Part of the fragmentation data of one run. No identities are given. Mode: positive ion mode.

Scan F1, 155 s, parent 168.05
mz=84.960 | height=1
mz=104.031 | height=4
mz=113.036 | height=4
mz=116.966 | height=11
mz=117.039 | height=7
mz=122.059 | height=1
mz=126.044 | height=32
mz=126.972 | height=3
mz=130.046 | height=1
mz=133.033 | height=1
mz=135.049 | height=2
mz=139.051 | height=100
mz=139.982 | height=10
mz=144.961 | height=6
mz=146.041 | height=21
mz=148.057 | height=18
mz=155.047 | height=9
mz=163.028 | height=3

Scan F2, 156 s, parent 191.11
mz=87.045 | height=1
mz=103.039 | height=2
mz=107.049 | height=14
mz=116.967 | height=1
mz=117.070 | height=2
mz=131.049 | height=6
mz=133.065 | height=8
mz=139.982 | height=4
mz=144.057 | height=4
mz=145.065 | height=68
mz=145.101 | height=5
mz=147.080 | height=11
mz=158.072 | height=3
mz=161.096 | height=3
mz=167.977 | height=13
mz=173.096 | height=100
mz=182.070 | height=5
mz=191.106 | height=45

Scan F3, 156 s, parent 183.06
mz=90.948 | height=5
mz=97.969 | height=1
mz=105.034 | height=4
mz=113.964 | height=100
mz=116.966 | height=3
mz=117.967 | height=3
mz=123.081 | height=3
mz=131.974 | height=41
mz=137.060 | height=4
mz=137.096 | height=3
mz=139.982 | height=4
mz=140.981 | height=5
mz=141.959 | height=32
mz=154.027 | height=3
mz=155.974 | height=5
mz=159.969 | height=36
mz=165.091 | height=3
mz=183.063 | height=16

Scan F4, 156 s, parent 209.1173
mz=103.039 | height=2
mz=107.049 | height=16
mz=117.070 | height=3
mz=131.049 | height=6
mz=132.057 | height=2
mz=133.065 | height=9
mz=144.057 | height=5
mz=145.065 | height=80
mz=145.101 | height=9
mz=147.080 | height=10
mz=155.085 | height=3
mz=158.072 | height=6
mz=161.096 | height=5
mz=173.096 | height=100
mz=191.107 | height=14
mz=203.938 | height=2

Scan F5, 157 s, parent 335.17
mz=233.068 | height=1
mz=251.080 | height=1
mz=303.141 | height=45
mz=317.118 | height=1
mz=335.167 | height=100

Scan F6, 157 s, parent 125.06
mz=79.055 | height=58
mz=81.034 | height=18
mz=81.070 | height=8
mz=83.050 | height=5
mz=95.050 | height=6
mz=97.065 | height=100
mz=107.049 | height=5
mz=107.086 | height=2
mz=125.060 | height=11

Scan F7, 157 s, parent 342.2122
mz=87.045 | height=34
mz=89.060 | height=22
mz=103.039 | height=28
mz=113.060 | height=19
mz=131.070 | height=17
mz=133.086 | height=18
mz=175.096 | height=9
mz=177.112 | height=10
mz=191.091 | height=6
mz=195.123 | height=7
mz=201.111 | height=7
mz=219.123 | height=10
mz=251.149 | height=7
mz=269.159 | height=7
mz=279.144 | height=13
mz=297.154 | height=100
mz=307.174 | height=8
mz=342.212 | height=45

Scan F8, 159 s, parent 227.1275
mz=86.097 | height=1
mz=107.049 | height=8
mz=116.071 | height=1
mz=117.070 | height=1
mz=123.081 | height=2
mz=131.049 | height=5
mz=133.065 | height=10
mz=144.057 | height=3
mz=145.065 | height=58
mz=145.101 | height=6
mz=147.081 | height=10
mz=158.073 | height=4
mz=161.096 | height=5
mz=167.107 | height=2
mz=169.085 | height=2
mz=173.096 | height=100
mz=191.107 | height=24
mz=209.117 | height=4

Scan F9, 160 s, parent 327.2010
mz=87.045 | height=3
mz=89.060 | height=100
mz=107.071 | height=1
mz=131.070 | height=2
mz=133.086 | height=95
mz=177.112 | height=27
mz=195.123 | height=2
mz=221.138 | height=4
mz=239.149 | height=5
mz=283.175 | height=6
mz=327.201 | height=51

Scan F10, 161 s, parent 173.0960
mz=107.050 | height=1
mz=110.857 | height=1
mz=115.054 | height=1
mz=117.070 | height=4
mz=127.095 | height=2
mz=131.049 | height=4
mz=132.057 | height=1
mz=144.057 | height=7
mz=145.065 | height=52
mz=145.101 | height=12
mz=145.890 | height=1
mz=155.086 | height=4
mz=158.073 | height=9
mz=173.096 | height=100

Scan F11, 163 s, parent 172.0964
mz=83.050 | height=2
mz=83.086 | height=10
mz=84.081 | height=1
mz=98.097 | height=3
mz=107.951 | height=1
mz=125.961 | height=2
mz=126.091 | height=100
mz=130.966 | height=6
mz=148.977 | height=11
mz=172.097 | height=44

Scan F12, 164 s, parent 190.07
mz=117.039 | height=2
mz=126.044 | height=8
mz=137.035 | height=3
mz=139.051 | height=32
mz=144.102 | height=3
mz=146.040 | height=6
mz=148.057 | height=6
mz=152.059 | height=9
mz=161.065 | height=97
mz=166.981 | height=2
mz=168.054 | height=19
mz=177.043 | height=2
mz=190.067 | height=100

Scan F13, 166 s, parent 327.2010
mz=87.045 | height=2
mz=89.060 | height=100
mz=133.086 | height=91
mz=177.112 | height=27
mz=195.123 | height=2
mz=221.138 | height=4
mz=239.148 | height=5
mz=283.175 | height=5
mz=327.201 | height=50

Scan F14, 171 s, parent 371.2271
mz=87.045 | height=3
mz=89.060 | height=100
mz=107.071 | height=1
mz=131.070 | height=2
mz=133.086 | height=92
mz=175.096 | height=1
mz=177.112 | height=33
mz=195.123 | height=1
mz=221.138 | height=5
mz=239.149 | height=2
mz=283.175 | height=5
mz=327.201 | height=5
mz=371.227 | height=43

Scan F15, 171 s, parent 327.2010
mz=87.044 | height=3
mz=89.060 | height=100
mz=133.086 | height=93
mz=177.112 | height=27
mz=221.138 | height=4
mz=231.034 | height=2
mz=239.149 | height=5
mz=283.175 | height=6
mz=327.201 | height=50

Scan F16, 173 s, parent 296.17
mz=87.045 | height=17
mz=89.060 | height=36
mz=103.039 | height=100
mz=103.075 | height=5
mz=131.070 | height=26
mz=133.086 | height=20
mz=147.065 | height=17
mz=163.096 | height=10
mz=165.112 | height=5
mz=175.096 | height=18
mz=177.112 | height=23
mz=191.091 | height=22
mz=207.123 | height=2
mz=235.118 | height=3
mz=251.149 | height=26
mz=269.159 | height=23
mz=279.144 | height=92
mz=296.170 | height=71

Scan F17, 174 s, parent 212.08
mz=89.060 | height=2
mz=126.044 | height=2
mz=137.035 | height=4
mz=139.051 | height=18
mz=146.041 | height=4
mz=148.057 | height=3
mz=152.059 | height=8
mz=159.049 | height=5
mz=161.065 | height=40
mz=168.054 | height=4
mz=174.072 | height=13
mz=181.062 | height=4
mz=183.078 | height=74
mz=190.067 | height=19
mz=194.081 | height=1
mz=203.075 | height=1
mz=212.080 | height=100

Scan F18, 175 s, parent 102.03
mz=79.018 | height=100
mz=84.045 | height=4
mz=84.053 | height=2
mz=85.029 | height=2
mz=88.024 | height=56
mz=97.008 | height=20
mz=97.029 | height=2

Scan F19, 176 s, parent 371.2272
mz=87.045 | height=4
mz=89.060 | height=100
mz=131.070 | height=3
mz=133.086 | height=96
mz=177.112 | height=36
mz=221.138 | height=5
mz=239.149 | height=2
mz=283.175 | height=5
mz=327.201 | height=4
mz=371.228 | height=41

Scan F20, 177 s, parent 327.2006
mz=87.045 | height=3
mz=89.060 | height=100
mz=107.070 | height=2
mz=131.070 | height=1
mz=133.086 | height=96
mz=177.112 | height=27
mz=195.122 | height=2
mz=221.138 | height=4
mz=239.149 | height=5
mz=283.175 | height=5
mz=327.201 | height=53

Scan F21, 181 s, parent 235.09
mz=89.060 | height=13
mz=103.039 | height=2
mz=125.025 | height=2
mz=133.085 | height=1
mz=138.032 | height=53
mz=147.038 | height=32
mz=160.046 | height=77
mz=169.051 | height=2
mz=179.000 | height=3
mz=182.059 | height=50
mz=191.064 | height=6
mz=204.072 | height=36
mz=205.016 | height=8
mz=213.077 | height=31
mz=226.084 | height=1
mz=235.090 | height=100

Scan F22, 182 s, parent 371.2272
mz=87.045 | height=4
mz=89.060 | height=100
mz=131.071 | height=2
mz=133.086 | height=92
mz=175.096 | height=1
mz=177.112 | height=33
mz=195.123 | height=1
mz=221.138 | height=5
mz=239.148 | height=2
mz=283.175 | height=5
mz=327.200 | height=5
mz=371.227 | height=42

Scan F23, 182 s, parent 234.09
mz=89.060 | height=4
mz=137.035 | height=5
mz=139.052 | height=7
mz=146.041 | height=7
mz=148.057 | height=2
mz=152.059 | height=11
mz=159.048 | height=9
mz=161.065 | height=26
mz=168.054 | height=6
mz=174.073 | height=9
mz=181.061 | height=9
mz=183.078 | height=37
mz=190.067 | height=5
mz=196.085 | height=9
mz=203.075 | height=7
mz=205.091 | height=37
mz=212.080 | height=17
mz=234.093 | height=100

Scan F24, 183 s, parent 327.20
mz=87.045 | height=2
mz=89.060 | height=100
mz=107.071 | height=2
mz=131.070 | height=1
mz=133.086 | height=97
mz=151.096 | height=1
mz=177.112 | height=29
mz=195.123 | height=2
mz=221.138 | height=4
mz=239.149 | height=5
mz=283.175 | height=5
mz=327.201 | height=55

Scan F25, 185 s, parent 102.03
mz=77.066 | height=1
mz=78.998 | height=2
mz=79.018 | height=100
mz=84.045 | height=3
mz=85.029 | height=2
mz=86.012 | height=1
mz=88.024 | height=73
mz=91.002 | height=2
mz=97.008 | height=11
mz=97.029 | height=3

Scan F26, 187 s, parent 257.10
mz=89.060 | height=15
mz=133.086 | height=2
mz=138.032 | height=41
mz=147.038 | height=20
mz=160.046 | height=67
mz=179.000 | height=2
mz=182.059 | height=57
mz=204.072 | height=40
mz=205.016 | height=6
mz=213.077 | height=3
mz=222.019 | height=1
mz=226.085 | height=14
mz=235.090 | height=21
mz=248.034 | height=1
mz=249.042 | height=5
mz=257.103 | height=100

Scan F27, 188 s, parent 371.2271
mz=87.045 | height=3
mz=89.060 | height=100
mz=107.071 | height=1
mz=131.070 | height=2
mz=133.086 | height=98
mz=175.096 | height=1
mz=177.112 | height=35
mz=221.138 | height=5
mz=239.149 | height=2
mz=283.174 | height=5
mz=327.201 | height=5
mz=371.227 | height=48

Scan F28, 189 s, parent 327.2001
mz=87.045 | height=4
mz=89.060 | height=100
mz=90.064 | height=2
mz=107.086 | height=2
mz=115.075 | height=2
mz=133.086 | height=96
mz=134.089 | height=2
mz=177.112 | height=28
mz=195.121 | height=2
mz=221.138 | height=4
mz=239.148 | height=5
mz=283.175 | height=6
mz=327.198 | height=50

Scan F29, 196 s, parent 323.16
mz=124.076 | height=10
mz=136.075 | height=2
mz=164.070 | height=38
mz=182.081 | height=100
mz=323.159 | height=2

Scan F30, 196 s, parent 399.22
mz=87.045 | height=4
mz=89.060 | height=100
mz=103.040 | height=5
mz=103.076 | height=5
mz=107.071 | height=3
mz=117.055 | height=51
mz=131.070 | height=3
mz=133.086 | height=91
mz=147.065 | height=1
mz=161.081 | height=8
mz=177.112 | height=32
mz=205.107 | height=9
mz=221.137 | height=5
mz=239.148 | height=3
mz=283.175 | height=4
mz=327.201 | height=4
mz=371.227 | height=26
mz=399.222 | height=7

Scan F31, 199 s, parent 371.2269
mz=87.045 | height=5
mz=89.060 | height=100
mz=107.071 | height=2
mz=115.076 | height=1
mz=131.070 | height=2
mz=133.086 | height=89
mz=175.096 | height=1
mz=177.112 | height=33
mz=195.122 | height=1
mz=221.138 | height=5
mz=239.148 | height=3
mz=283.175 | height=5
mz=327.201 | height=5
mz=371.227 | height=42

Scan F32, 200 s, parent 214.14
mz=83.086 | height=15
mz=126.091 | height=100
mz=178.122 | height=1
mz=196.133 | height=26
mz=214.144 | height=26

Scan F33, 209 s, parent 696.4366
mz=87.045 | height=16
mz=89.060 | height=100
mz=117.091 | height=3
mz=131.070 | height=7
mz=133.086 | height=96
mz=175.096 | height=6
mz=177.112 | height=38
mz=219.122 | height=2
mz=221.138 | height=9
mz=265.164 | height=3
mz=283.175 | height=4
mz=309.190 | height=4
mz=327.201 | height=2
mz=353.216 | height=3
mz=397.242 | height=3
mz=635.384 | height=3
mz=679.411 | height=45
mz=696.437 | height=42

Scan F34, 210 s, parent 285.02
mz=92.050 | height=7
mz=108.045 | height=11
mz=130.017 | height=2
mz=156.011 | height=100
mz=285.020 | height=39

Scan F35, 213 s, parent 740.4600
mz=87.045 | height=17
mz=89.060 | height=100
mz=117.091 | height=3
mz=131.070 | height=8
mz=133.086 | height=96
mz=175.096 | height=7
mz=177.112 | height=38
mz=219.122 | height=3
mz=221.138 | height=9
mz=265.164 | height=3
mz=283.175 | height=4
mz=309.190 | height=4
mz=327.201 | height=2
mz=353.216 | height=3
mz=397.243 | height=2
mz=679.412 | height=3
mz=723.437 | height=42
mz=740.463 | height=43

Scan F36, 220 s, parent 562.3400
mz=87.045 | height=100
mz=89.060 | height=23
mz=131.070 | height=6
mz=133.086 | height=23
mz=175.097 | height=2
mz=177.112 | height=10
mz=219.123 | height=8
mz=221.138 | height=2
mz=263.149 | height=2
mz=283.175 | height=1
mz=545.317 | height=21
mz=562.343 | height=20

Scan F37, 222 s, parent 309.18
mz=83.086 | height=10
mz=87.045 | height=1
mz=89.060 | height=3
mz=107.086 | height=2
mz=117.055 | height=2
mz=126.091 | height=65
mz=133.086 | height=2
mz=138.092 | height=1
mz=152.070 | height=1
mz=166.086 | height=32
mz=184.097 | height=18
mz=245.070 | height=1
mz=263.081 | height=2
mz=291.170 | height=100
mz=309.181 | height=26

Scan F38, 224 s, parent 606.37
mz=79.055 | height=1
mz=81.034 | height=2
mz=83.050 | height=2
mz=87.045 | height=100
mz=89.060 | height=27
mz=95.049 | height=1
mz=117.092 | height=1
mz=131.070 | height=6
mz=133.086 | height=27
mz=175.097 | height=2
mz=177.112 | height=12
mz=219.122 | height=10
mz=221.138 | height=2
mz=263.148 | height=2
mz=283.175 | height=1
mz=503.305 | height=1
mz=589.343 | height=21
mz=606.370 | height=26

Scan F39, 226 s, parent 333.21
mz=111.044 | height=6
mz=131.085 | height=3
mz=133.065 | height=4
mz=149.060 | height=10
mz=163.075 | height=4
mz=197.132 | height=3
mz=199.148 | height=9
mz=237.163 | height=5
mz=251.179 | height=5
mz=259.169 | height=4
mz=269.154 | height=3
mz=269.190 | height=13
mz=279.174 | height=8
mz=287.200 | height=6
mz=297.149 | height=8
mz=297.184 | height=38
mz=315.195 | height=100
mz=333.206 | height=62

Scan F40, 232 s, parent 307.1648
mz=97.065 | height=6
mz=108.045 | height=3
mz=122.060 | height=9
mz=138.091 | height=14
mz=140.107 | height=10
mz=150.055 | height=30
mz=152.070 | height=5
mz=164.070 | height=12
mz=168.065 | height=2
mz=174.091 | height=1
mz=182.081 | height=1
mz=230.117 | height=6
mz=244.133 | height=10
mz=262.144 | height=2
mz=272.128 | height=44
mz=289.154 | height=100
mz=290.138 | height=56
mz=307.165 | height=46

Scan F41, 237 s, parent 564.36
mz=87.045 | height=11
mz=89.060 | height=100
mz=103.039 | height=5
mz=131.070 | height=6
mz=133.086 | height=99
mz=175.096 | height=5
mz=177.112 | height=43
mz=221.138 | height=9
mz=239.149 | height=2
mz=265.164 | height=3
mz=283.174 | height=6
mz=309.189 | height=3
mz=327.200 | height=4
mz=353.217 | height=3
mz=459.280 | height=2
mz=503.309 | height=4
mz=547.332 | height=68
mz=564.360 | height=30

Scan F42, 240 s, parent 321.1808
mz=83.086 | height=5
mz=108.081 | height=20
mz=126.091 | height=26
mz=134.096 | height=2
mz=136.076 | height=6
mz=150.091 | height=47
mz=168.102 | height=100
mz=178.086 | height=55
mz=196.097 | height=34
mz=233.165 | height=6
mz=258.113 | height=1
mz=261.159 | height=6
mz=275.175 | height=59
mz=285.159 | height=4
mz=293.186 | height=24
mz=303.170 | height=86
mz=304.117 | height=3
mz=321.180 | height=58

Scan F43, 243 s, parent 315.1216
mz=107.049 | height=12
mz=121.065 | height=2
mz=123.044 | height=12
mz=133.065 | height=100
mz=145.065 | height=6
mz=149.060 | height=14
mz=165.055 | height=14
mz=203.071 | height=2
mz=227.118 | height=2
mz=251.106 | height=3
mz=261.091 | height=2
mz=264.077 | height=2
mz=269.124 | height=2
mz=269.155 | height=2
mz=279.101 | height=22
mz=287.139 | height=2
mz=297.112 | height=59
mz=315.124 | height=25

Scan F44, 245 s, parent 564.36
mz=81.034 | height=2
mz=87.045 | height=10
mz=89.060 | height=100
mz=117.091 | height=2
mz=131.070 | height=6
mz=133.086 | height=97
mz=175.096 | height=5
mz=177.112 | height=39
mz=221.138 | height=9
mz=265.166 | height=2
mz=283.174 | height=5
mz=309.191 | height=4
mz=327.202 | height=3
mz=353.218 | height=2
mz=459.281 | height=3
mz=503.308 | height=5
mz=547.332 | height=73
mz=564.360 | height=34

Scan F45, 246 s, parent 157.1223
mz=79.055 | height=2
mz=81.070 | height=20
mz=83.050 | height=7
mz=83.086 | height=11
mz=93.071 | height=14
mz=95.086 | height=15
mz=97.065 | height=21
mz=97.102 | height=68
mz=99.081 | height=2
mz=101.060 | height=2
mz=111.081 | height=2
mz=111.117 | height=100
mz=115.112 | height=4
mz=115.964 | height=4
mz=121.101 | height=22
mz=133.975 | height=2
mz=139.112 | height=74
mz=157.122 | height=8

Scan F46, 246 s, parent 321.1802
mz=83.086 | height=5
mz=108.081 | height=18
mz=126.091 | height=27
mz=134.096 | height=1
mz=136.076 | height=4
mz=150.091 | height=40
mz=168.102 | height=100
mz=178.086 | height=54
mz=196.097 | height=38
mz=215.128 | height=46
mz=233.165 | height=5
mz=259.153 | height=1
mz=261.160 | height=5
mz=275.175 | height=67
mz=285.160 | height=4
mz=293.186 | height=25
mz=303.170 | height=95
mz=321.180 | height=59

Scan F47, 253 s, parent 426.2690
mz=89.060 | height=2
mz=125.096 | height=1
mz=133.086 | height=2
mz=215.128 | height=100
mz=239.149 | height=1
mz=259.154 | height=9
mz=303.180 | height=7
mz=347.206 | height=3
mz=391.232 | height=30
mz=409.243 | height=12
mz=426.270 | height=2

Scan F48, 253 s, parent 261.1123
mz=95.086 | height=2
mz=105.070 | height=9
mz=113.060 | height=6
mz=121.065 | height=3
mz=123.081 | height=5
mz=131.049 | height=9
mz=132.057 | height=4
mz=141.091 | height=6
mz=149.024 | height=4
mz=149.060 | height=100
mz=243.101 | height=7
mz=261.110 | height=20

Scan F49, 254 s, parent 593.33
mz=81.034 | height=1
mz=83.049 | height=1
mz=89.060 | height=2
mz=133.086 | height=1
mz=301.155 | height=1
mz=325.154 | height=1
mz=343.165 | height=14
mz=344.173 | height=44
mz=468.249 | height=12
mz=469.257 | height=9
mz=593.333 | height=100

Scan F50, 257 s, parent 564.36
mz=80.055 | height=10
mz=87.045 | height=16
mz=89.060 | height=100
mz=102.068 | height=13
mz=124.081 | height=7
mz=131.070 | height=6
mz=133.086 | height=97
mz=146.094 | height=6
mz=155.099 | height=7
mz=164.104 | height=4
mz=175.097 | height=5
mz=177.112 | height=44
mz=199.125 | height=5
mz=221.138 | height=10
mz=283.174 | height=5
mz=503.304 | height=3
mz=547.332 | height=45
mz=564.360 | height=21

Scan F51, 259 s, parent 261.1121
mz=105.070 | height=9
mz=113.060 | height=6
mz=121.065 | height=2
mz=123.080 | height=2
mz=131.049 | height=8
mz=132.057 | height=3
mz=141.091 | height=2
mz=149.024 | height=4
mz=149.060 | height=100
mz=215.107 | height=1
mz=243.102 | height=5
mz=261.112 | height=21

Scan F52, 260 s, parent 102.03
mz=79.018 | height=100
mz=84.045 | height=3
mz=85.029 | height=1
mz=88.024 | height=59
mz=97.008 | height=1
mz=97.028 | height=3

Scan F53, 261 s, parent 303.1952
mz=81.070 | height=6
mz=95.086 | height=3
mz=97.065 | height=3
mz=117.070 | height=9
mz=143.086 | height=4
mz=159.117 | height=8
mz=161.132 | height=5
mz=197.132 | height=4
mz=199.148 | height=19
mz=211.148 | height=3
mz=227.143 | height=25
mz=229.159 | height=3
mz=239.179 | height=32
mz=245.153 | height=12
mz=257.190 | height=100
mz=267.174 | height=5
mz=285.185 | height=58
mz=303.195 | height=73

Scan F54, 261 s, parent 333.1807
mz=126.091 | height=2
mz=134.060 | height=7
mz=135.117 | height=2
mz=138.091 | height=3
mz=176.071 | height=1
mz=183.138 | height=1
mz=194.081 | height=28
mz=208.096 | height=2
mz=256.133 | height=2
mz=259.120 | height=4
mz=270.148 | height=2
mz=287.201 | height=1
mz=288.159 | height=31
mz=288.191 | height=1
mz=315.166 | height=3
mz=315.198 | height=1
mz=316.154 | height=23
mz=333.180 | height=100

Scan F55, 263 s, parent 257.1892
mz=79.055 | height=5
mz=81.070 | height=11
mz=95.086 | height=5
mz=97.065 | height=8
mz=119.086 | height=6
mz=137.096 | height=19
mz=143.085 | height=4
mz=157.101 | height=8
mz=159.117 | height=30
mz=161.132 | height=9
mz=183.117 | height=5
mz=185.133 | height=4
mz=197.117 | height=7
mz=197.133 | height=15
mz=199.148 | height=18
mz=229.195 | height=3
mz=239.179 | height=48
mz=257.190 | height=100

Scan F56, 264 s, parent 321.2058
mz=81.070 | height=5
mz=117.070 | height=12
mz=143.086 | height=4
mz=150.091 | height=5
mz=159.117 | height=8
mz=168.102 | height=12
mz=178.086 | height=6
mz=196.096 | height=5
mz=197.134 | height=4
mz=199.148 | height=22
mz=227.143 | height=27
mz=239.179 | height=30
mz=245.154 | height=10
mz=257.190 | height=100
mz=275.175 | height=8
mz=285.185 | height=49
mz=303.169 | height=6
mz=303.198 | height=27

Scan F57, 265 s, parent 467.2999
mz=85.065 | height=33
mz=87.045 | height=10
mz=89.060 | height=34
mz=99.081 | height=13
mz=111.081 | height=37
mz=115.076 | height=11
mz=133.086 | height=31
mz=177.112 | height=13
mz=311.201 | height=8
mz=315.196 | height=7
mz=353.247 | height=8
mz=367.263 | height=14
mz=377.246 | height=10
mz=395.257 | height=43
mz=413.268 | height=100
mz=431.278 | height=56
mz=449.289 | height=42
mz=467.301 | height=57

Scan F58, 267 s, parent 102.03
mz=79.018 | height=100
mz=84.045 | height=5
mz=88.024 | height=70
mz=97.008 | height=1
mz=97.029 | height=3

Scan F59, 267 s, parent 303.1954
mz=81.071 | height=6
mz=95.086 | height=4
mz=117.070 | height=8
mz=143.086 | height=4
mz=159.117 | height=9
mz=161.132 | height=11
mz=197.132 | height=5
mz=199.148 | height=19
mz=211.148 | height=5
mz=227.143 | height=26
mz=229.195 | height=4
mz=239.179 | height=35
mz=243.105 | height=4
mz=245.154 | height=12
mz=257.190 | height=100
mz=267.175 | height=5
mz=285.185 | height=62
mz=303.196 | height=78

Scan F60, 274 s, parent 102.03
mz=79.018 | height=100
mz=84.045 | height=4
mz=85.029 | height=2
mz=88.024 | height=71
mz=97.029 | height=3

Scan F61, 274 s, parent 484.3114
mz=87.045 | height=3
mz=89.060 | height=13
mz=133.086 | height=11
mz=141.091 | height=1
mz=177.112 | height=5
mz=185.118 | height=3
mz=229.143 | height=100
mz=273.170 | height=10
mz=283.174 | height=4
mz=317.195 | height=9
mz=361.222 | height=6
mz=405.247 | height=4
mz=449.274 | height=33
mz=467.285 | height=14
mz=484.314 | height=7

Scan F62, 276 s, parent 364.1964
mz=93.070 | height=1
mz=105.070 | height=2
mz=107.086 | height=27
mz=121.101 | height=13
mz=131.085 | height=3
mz=149.096 | height=39
mz=167.107 | height=38
mz=185.116 | height=4
mz=227.128 | height=100
mz=275.201 | height=5
mz=287.148 | height=9
mz=293.211 | height=11
mz=311.221 | height=8
mz=329.161 | height=1
mz=329.196 | height=2
mz=346.203 | height=2

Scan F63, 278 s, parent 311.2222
mz=81.070 | height=6
mz=89.060 | height=13
mz=95.086 | height=9
mz=97.065 | height=7
mz=107.086 | height=6
mz=121.101 | height=8
mz=133.086 | height=13
mz=133.101 | height=7
mz=143.107 | height=13
mz=144.110 | height=18
mz=147.117 | height=7
mz=167.106 | height=4
mz=177.112 | height=6
mz=257.189 | height=9
mz=275.200 | height=62
mz=283.174 | height=8
mz=293.211 | height=100
mz=311.222 | height=15

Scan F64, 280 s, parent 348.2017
mz=81.070 | height=7
mz=89.060 | height=1
mz=91.055 | height=6
mz=93.070 | height=38
mz=97.065 | height=14
mz=105.070 | height=4
mz=107.086 | height=5
mz=109.101 | height=4
mz=123.117 | height=1
mz=126.091 | height=2
mz=133.101 | height=53
mz=151.112 | height=63
mz=169.122 | height=1
mz=211.133 | height=100
mz=271.154 | height=68
mz=294.214 | height=1
mz=330.178 | height=2

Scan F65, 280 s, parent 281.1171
mz=87.045 | height=1
mz=105.070 | height=3
mz=107.050 | height=5
mz=109.101 | height=1
mz=121.028 | height=1
mz=133.065 | height=100
mz=144.110 | height=1
mz=149.060 | height=14
mz=183.174 | height=5
mz=221.115 | height=2
mz=235.113 | height=2
mz=245.096 | height=8
mz=263.106 | height=30
mz=281.116 | height=86

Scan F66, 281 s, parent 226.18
mz=81.070 | height=7
mz=83.086 | height=8
mz=93.070 | height=2
mz=95.086 | height=9
mz=97.102 | height=5
mz=101.060 | height=2
mz=107.086 | height=8
mz=114.091 | height=2
mz=121.101 | height=6
mz=126.055 | height=5
mz=135.117 | height=2
mz=163.148 | height=22
mz=173.132 | height=5
mz=180.175 | height=45
mz=181.159 | height=9
mz=198.185 | height=7
mz=208.169 | height=5
mz=226.180 | height=100

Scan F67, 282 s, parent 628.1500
mz=79.055 | height=25
mz=81.034 | height=38
mz=81.070 | height=10
mz=83.050 | height=36
mz=87.045 | height=30
mz=89.060 | height=100
mz=91.055 | height=19
mz=93.070 | height=17
mz=95.050 | height=16
mz=95.086 | height=16
mz=97.065 | height=15
mz=102.068 | height=17
mz=105.070 | height=9
mz=131.086 | height=18
mz=133.086 | height=63
mz=157.102 | height=10
mz=177.112 | height=32
mz=267.159 | height=16

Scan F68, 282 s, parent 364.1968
mz=79.055 | height=1
mz=93.070 | height=2
mz=105.070 | height=1
mz=107.086 | height=28
mz=121.101 | height=17
mz=131.086 | height=4
mz=149.096 | height=40
mz=167.107 | height=48
mz=168.102 | height=2
mz=185.118 | height=4
mz=227.128 | height=100
mz=287.149 | height=11
mz=345.851 | height=1
mz=346.212 | height=2

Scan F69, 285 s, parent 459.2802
mz=81.071 | height=2
mz=83.086 | height=2
mz=87.045 | height=9
mz=89.060 | height=100
mz=91.056 | height=2
mz=121.103 | height=2
mz=126.091 | height=3
mz=131.086 | height=2
mz=133.086 | height=91
mz=155.101 | height=2
mz=159.118 | height=4
mz=175.097 | height=3
mz=177.092 | height=8
mz=177.112 | height=37
mz=221.139 | height=7
mz=285.186 | height=2
mz=405.264 | height=2
mz=415.255 | height=2

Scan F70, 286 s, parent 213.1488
mz=79.055 | height=8
mz=81.070 | height=29
mz=83.086 | height=27
mz=85.065 | height=7
mz=93.070 | height=31
mz=95.086 | height=22
mz=97.065 | height=19
mz=97.101 | height=10
mz=107.086 | height=27
mz=109.101 | height=13
mz=111.081 | height=16
mz=121.101 | height=19
mz=125.096 | height=7
mz=135.117 | height=12
mz=149.132 | height=100
mz=159.117 | height=6
mz=167.143 | height=41
mz=195.138 | height=8

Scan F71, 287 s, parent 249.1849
mz=79.055 | height=7
mz=81.070 | height=6
mz=93.070 | height=13
mz=95.086 | height=5
mz=107.086 | height=17
mz=121.101 | height=34
mz=133.101 | height=7
mz=135.117 | height=13
mz=137.096 | height=7
mz=147.117 | height=4
mz=149.096 | height=4
mz=153.091 | height=7
mz=186.156 | height=4
mz=203.059 | height=9
mz=203.179 | height=4
mz=213.164 | height=7
mz=231.174 | height=11
mz=249.185 | height=100

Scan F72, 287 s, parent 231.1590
mz=81.070 | height=5
mz=83.086 | height=8
mz=86.097 | height=2
mz=93.070 | height=6
mz=95.086 | height=5
mz=97.065 | height=6
mz=97.102 | height=2
mz=107.086 | height=5
mz=109.102 | height=3
mz=111.081 | height=7
mz=115.076 | height=3
mz=121.101 | height=7
mz=125.096 | height=2
mz=129.091 | height=3
mz=149.132 | height=63
mz=167.143 | height=100
mz=171.117 | height=2
mz=185.153 | height=57

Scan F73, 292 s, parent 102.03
mz=79.018 | height=100
mz=84.045 | height=4
mz=85.029 | height=1
mz=88.024 | height=69
mz=97.029 | height=3

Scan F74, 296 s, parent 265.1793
mz=81.071 | height=28
mz=95.086 | height=35
mz=107.086 | height=9
mz=109.102 | height=21
mz=120.081 | height=5
mz=121.101 | height=10
mz=123.117 | height=9
mz=135.117 | height=5
mz=139.075 | height=78
mz=145.102 | height=5
mz=153.091 | height=50
mz=167.090 | height=9
mz=201.163 | height=24
mz=219.174 | height=14
mz=229.158 | height=5
mz=237.185 | height=10
mz=247.170 | height=30
mz=265.179 | height=100

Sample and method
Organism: Homo sapiens
Acquired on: Q Exactive
Sample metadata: material: feces; method: Q Exactive
Project: AMG SeedGrant
